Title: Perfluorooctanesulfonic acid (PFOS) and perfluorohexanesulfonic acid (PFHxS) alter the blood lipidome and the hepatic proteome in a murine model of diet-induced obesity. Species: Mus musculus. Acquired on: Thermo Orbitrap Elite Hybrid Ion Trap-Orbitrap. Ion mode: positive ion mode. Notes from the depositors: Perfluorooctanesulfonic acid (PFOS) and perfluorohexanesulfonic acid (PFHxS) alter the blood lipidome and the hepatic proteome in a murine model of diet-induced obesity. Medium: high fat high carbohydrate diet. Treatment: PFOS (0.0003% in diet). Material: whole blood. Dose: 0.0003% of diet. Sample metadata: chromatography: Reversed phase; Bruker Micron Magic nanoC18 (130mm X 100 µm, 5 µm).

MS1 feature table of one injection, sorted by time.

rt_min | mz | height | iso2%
50.70 | 403.963 | 6.2e3 | -
50.77 | 756.551 | 2.1e4 | -
50.77 | 768.553 | 2.0e4 | -
50.77 | 780.551 | 1.8e4 | -
50.77 | 732.552 | 1.3e4 | -
50.77 | 688.178 | 1.2e4 | -
50.77 | 419.316 | 1.1e4 | -
50.77 | 482.324 | 9.8e3 | -
50.77 | 399.358 | 9.7e3 | -
50.77 | 788.541 | 9.0e3 | -
50.77 | 811.666 | 7.4e3 | -
50.77 | 367.336 | 6.4e3 | -
50.77 | 435.343 | 5.1e3 | -
50.77 | 400.378 | 4.9e3 | -
50.84 | 395.367 | 2.9e4 | -
50.84 | 354.337 | 1.6e4 | -
50.84 | 381.297 | 1.4e4 | -
50.84 | 370.355 | 1.1e4 | -
50.84 | 393.298 | 8.1e3 | -
50.84 | 455.349 | 5.2e3 | -
50.84 | 369.085 | 4.9e3 | -
50.98 | 808.582 | 1.4e4 | -
50.98 | 703.573 | 8.0e3 | -
50.98 | 813.682 | 8.0e3 | -
50.98 | 438.297 | 6.2e3 | -
50.98 | 754.535 | 3.9e3 | -
50.98 | 790.619 | 3.6e3 | -
50.98 | 792.551 | 3.4e3 | -
50.98 | 664.454 | 3.3e3 | -
51.05 | 689.178 | 5.5e3 | -
51.05 | 775.592 | 2.8e3 | -
51.12 | 746.567 | 2.6e3 | -
51.19 | 687.181 | 1.9e4 | -
51.19 | 414.270 | 3.3e3 | -
51.19 | 731.605 | 3.3e3 | -
51.19 | 724.525 | 2.3e3 | -
51.19 | 840.637 | 2.2e3 | -
51.26 | 590.320 | 2.7e3 | -
51.34 | 814.557 | 3.9e3 | -
51.41 | 464.314 | 6.1e3 | -
51.41 | 399.096 | 3.9e3 | -
51.41 | 704.577 | 3.4e3 | -
51.41 | 504.305 | 3.2e3 | -
51.41 | 755.618 | 2.1e3 | -
51.48 | 542.321 | 9.9e3 | -
51.48 | 483.327 | 1.6e3 | -
51.63 | 399.080 | 7.5e3 | -
51.63 | 376.395 | 3.9e3 | -
51.69 | 364.261 | 5.7e3 | -
51.77 | 357.146 | 6.1e3 | -
51.77 | 371.162 | 5.0e3 | -
51.77 | 377.091 | 3.4e3 | -
51.77 | 392.292 | 1.7e3 | -
51.77 | 376.259 | 1.2e3 | -
51.77 | 969.246 | 1.0e3 | -
51.77 | 483.247 | 9.8e2 | -
51.84 | 430.913 | 3.4e3 | -
51.84 | 439.341 | 2.4e3 | -
51.84 | 390.277 | 2.2e3 | -
51.84 | 370.241 | 1.4e3 | -
51.92 | 468.308 | 6.8e3 | -
51.92 | 393.086 | 5.9e3 | -
51.92 | 450.298 | 4.5e3 | -
51.92 | 385.178 | 3.5e3 | -
51.99 | 476.313 | 6.5e3 | -
52.06 | 433.153 | 6.5e3 | -
52.06 | 425.288 | 3.2e3 | -
52.06 | 546.282 | 2.8e3 | -
52.06 | 361.273 | 2.0e3 | -
52.06 | 441.240 | 2.0e3 | -
52.06 | 622.513 | 1.5e3 | -
52.06 | 624.198 | 1.5e3 | -
52.06 | 668.175 | 1.1e3 | -
52.13 | 526.328 | 2.7e4 | -
52.13 | 566.321 | 8.6e3 | -
52.13 | 550.328 | 8.0e3 | -
52.13 | 443.253 | 2.1e3 | -
52.13 | 475.152 | 2.0e3 | -
52.13 | 546.487 | 1.3e3 | -
52.13 | 528.272 | 1.3e3 | -
52.13 | 836.541 | 1.0e3 | -
52.19 | 502.329 | 2.7e4 | -
52.19 | 528.344 | 9.5e3 | -
52.19 | 544.908 | 2.5e3 | -
52.19 | 581.284 | 1.9e3 | -
52.19 | 602.521 | 1.5e3 | -
52.19 | 774.564 | 1.3e3 | -
52.19 | 600.506 | 1.1e3 | -
52.25 | 387.193 | 2.7e3 | -
52.25 | 605.549 | 2.2e3 | -
52.25 | 363.196 | 1.7e3 | -
52.25 | 737.577 | 1.7e3 | -
52.30 | 506.359 | 5.8e3 | -
52.30 | 786.654 | 1.8e3 | -
52.30 | 623.502 | 1.7e3 | -
52.30 | 705.590 | 1.6e3 | -
52.30 | 432.884 | 1.3e3 | -
52.30 | 800.160 | 1.1e3 | -
52.30 | 433.047 | 1.0e3 | -
52.33 | 474.150 | 1.1e4 | -
52.33 | 524.370 | 5.8e3 | -
52.33 | 495.128 | 4.3e3 | -
52.33 | 625.517 | 2.8e3 | -
52.33 | 647.501 | 2.6e3 | -
52.33 | 565.313 | 2.3e3 | -
52.33 | 622.406 | 1.8e3 | -
52.33 | 656.318 | 1.7e3 | -
52.33 | 1297.363 | 1.7e3 | -
52.33 | 852.536 | 1.5e3 | -
52.33 | 481.262 | 1.4e3 | -
52.33 | 854.552 | 1.4e3 | -
52.33 | 752.606 | 1.2e3 | -
52.33 | 618.376 | 1.1e3 | -
52.39 | 478.329 | 2.6e4 | -
52.39 | 504.344 | 3.6e3 | -
52.39 | 433.089 | 3.6e3 | -
52.39 | 418.879 | 3.0e3 | -
52.39 | 636.422 | 2.8e3 | -
52.39 | 650.437 | 2.8e3 | -
52.39 | 599.502 | 2.2e3 | -
52.39 | 392.157 | 2.0e3 | -
52.39 | 465.250 | 1.8e3 | -
52.39 | 632.391 | 1.8e3 | -
52.39 | 604.536 | 1.7e3 | -
52.39 | 560.871 | 1.6e3 | -
52.39 | 400.079 | 1.6e3 | -
52.39 | 690.177 | 1.5e3 | -
52.39 | 804.514 | 1.5e3 | -
52.39 | 860.600 | 1.4e3 | -
52.45 | 623.316 | 9.1e3 | -
52.45 | 629.549 | 4.3e3 | -
52.45 | 610.371 | 4.2e3 | -
52.45 | 424.897 | 3.0e3 | -
52.45 | 436.890 | 2.6e3 | -
52.45 | 597.060 | 2.3e3 | -
52.45 | 639.281 | 2.2e3 | -
52.45 | 832.567 | 2.0e3 | -
52.45 | 599.252 | 1.7e3 | -
52.45 | 677.297 | 1.5e3 | -
52.45 | 804.263 | 1.4e3 | -
52.45 | 763.180 | 1.3e3 | -
52.45 | 732.609 | 1.3e3 | -
52.45 | 522.118 | 1.3e3 | -
52.45 | 805.555 | 1.2e3 | -
52.45 | 738.647 | 1.2e3 | -
52.53 | 459.906 | 5.7e3 | -
52.53 | 793.522 | 5.6e3 | -
52.53 | 724.197 | 4.7e3 | 38
52.53 | 670.156 | 1.9e3 | -
52.53 | 912.524 | 1.7e3 | -
52.53 | 722.474 | 1.7e3 | -
52.53 | 875.199 | 1.7e3 | -
52.53 | 1189.304 | 1.6e3 | -
52.53 | 761.203 | 1.3e3 | -
52.53 | 705.470 | 1.3e3 | -
52.53 | 982.277 | 1.1e3 | -
52.53 | 802.161 | 1.1e3 | -
52.61 | 655.315 | 4.6e3 | -
52.61 | 782.225 | 3.8e3 | -
52.61 | 759.636 | 3.4e3 | -
52.61 | 790.559 | 2.7e3 | -
52.61 | 856.567 | 2.3e3 | -
52.61 | 596.355 | 1.9e3 | -
52.61 | 833.514 | 1.8e3 | -
52.61 | 744.552 | 1.6e3 | -
52.61 | 802.537 | 1.6e3 | -
52.61 | 554.854 | 1.6e3 | -
52.61 | 820.208 | 1.5e3 | -
52.61 | 836.543 | 1.5e3 | -
52.61 | 826.526 | 1.3e3 | -
52.61 | 668.413 | 1.3e3 | -
52.61 | 671.153 | 1.3e3 | -
52.61 | 727.370 | 1.3e3 | -
52.61 | 802.180 | 1.2e3 | -
52.61 | 933.221 | 1.0e3 | -
52.68 | 494.324 | 2.3e4 | -
52.68 | 489.111 | 7.7e3 | -
52.68 | 518.322 | 6.3e3 | -
52.68 | 911.144 | 3.0e3 | -
52.68 | 516.305 | 2.8e3 | -
52.68 | 672.279 | 2.6e3 | -
52.68 | 648.280 | 2.6e3 | -
52.68 | 477.917 | 2.2e3 | -
52.68 | 507.122 | 2.1e3 | -
52.68 | 815.560 | 2.1e3 | -
52.68 | 570.355 | 2.1e3 | -
52.68 | 622.370 | 1.9e3 | -
52.68 | 427.389 | 1.9e3 | -
52.68 | 530.138 | 1.8e3 | -
52.68 | 835.219 | 1.8e3 | -
52.68 | 625.086 | 1.7e3 | -
52.68 | 636.387 | 1.7e3 | -
52.68 | 768.982 | 1.7e3 | -
52.68 | 789.014 | 1.4e3 | -
52.68 | 834.584 | 1.4e3 | -
52.68 | 601.335 | 1.2e3 | -
52.68 | 1079.261 | 1.0e3 | -
52.68 | 1077.304 | 9.8e2 | -
52.76 | 583.324 | 4.2e3 | -
52.76 | 669.155 | 3.0e3 | -
